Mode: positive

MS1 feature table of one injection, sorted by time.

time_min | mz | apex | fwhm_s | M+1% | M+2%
18.28 | 478.691 | 5.1e0 | 6 | - | -
18.29 | 263.863 | 3.7e1 | 6 | - | -
18.29 | 414.741 | 8.1e0 | 6 | - | -
18.30 | 420.785 | 1.0e1 | 5 | - | -
18.31 | 451.788 | 7.1e0 | 4 | - | -
18.32 | 156.973 | 2.1e1 | 3 | - | -
18.32 | 512.834 | 1.1e1 | 5 | - | -
18.33 | 262.854 | 1.3e1 | 8 | - | -
18.33 | 149.951 | 1.0e1 | 2 | - | -
18.33 | 143.140 | 6.1e0 | 5 | - | -
18.34 | 242.884 | 5.1e0 | 6 | - | -
18.35 | 254.861 | 8.1e0 | 3 | - | -
18.35 | 124.956 | 8.1e0 | 6 | - | -
18.35 | 131.935 | 5.8e0 | 5 | - | -
18.36 | 363.797 | 2.6e1 | 7 | - | -
18.36 | 184.988 | 1.3e1 | 3 | - | -
18.36 | 464.727 | 6.1e0 | 4 | - | -
18.37 | 114.970 | 3.6e1 | 12 | - | -
18.38 | 262.862 | 1.4e1 | 5 | - | -
18.38 | 408.791 | 2.4e1 | 9 | - | -
18.38 | 275.888 | 1.4e1 | 5 | - | -
18.39 | 117.937 | 2.9e1 | 7 | - | -
18.40 | 107.952 | 1.0e1 | 4 | - | -
18.40 | 101.954 | 6.1e0 | 3 | - | -
18.41 | 183.971 | 9.4e0 | 3 | - | -
18.42 | 115.965 | 1.5e1 | 6 | - | -
18.42 | 187.973 | 6.1e0 | 3 | - | -
18.43 | 111.972 | 2.3e1 | 4 | - | -
18.44 | 105.965 | 6.1e0 | 4 | - | -
18.44 | 151.949 | 4.6e0 | 6 | - | -
18.45 | 145.932 | 3.6e1 | 5 | - | -
18.46 | 111.023 | 1.4e1 | 8 | - | -
18.47 | 193.920 | 9.1e0 | 4 | - | -
18.47 | 106.993 | 4.1e0 | 5 | - | -
18.49 | 143.960 | 4.1e1 | 4 | - | -
18.49 | 183.962 | 5.2e0 | 4 | - | -
18.51 | 112.955 | 1.2e1 | 8 | - | -
18.52 | 246.865 | 3.5e1 | 6 | - | -
18.53 | 149.952 | 9.1e0 | 2 | - | -
18.53 | 108.960 | 6.2e0 | 3 | - | -
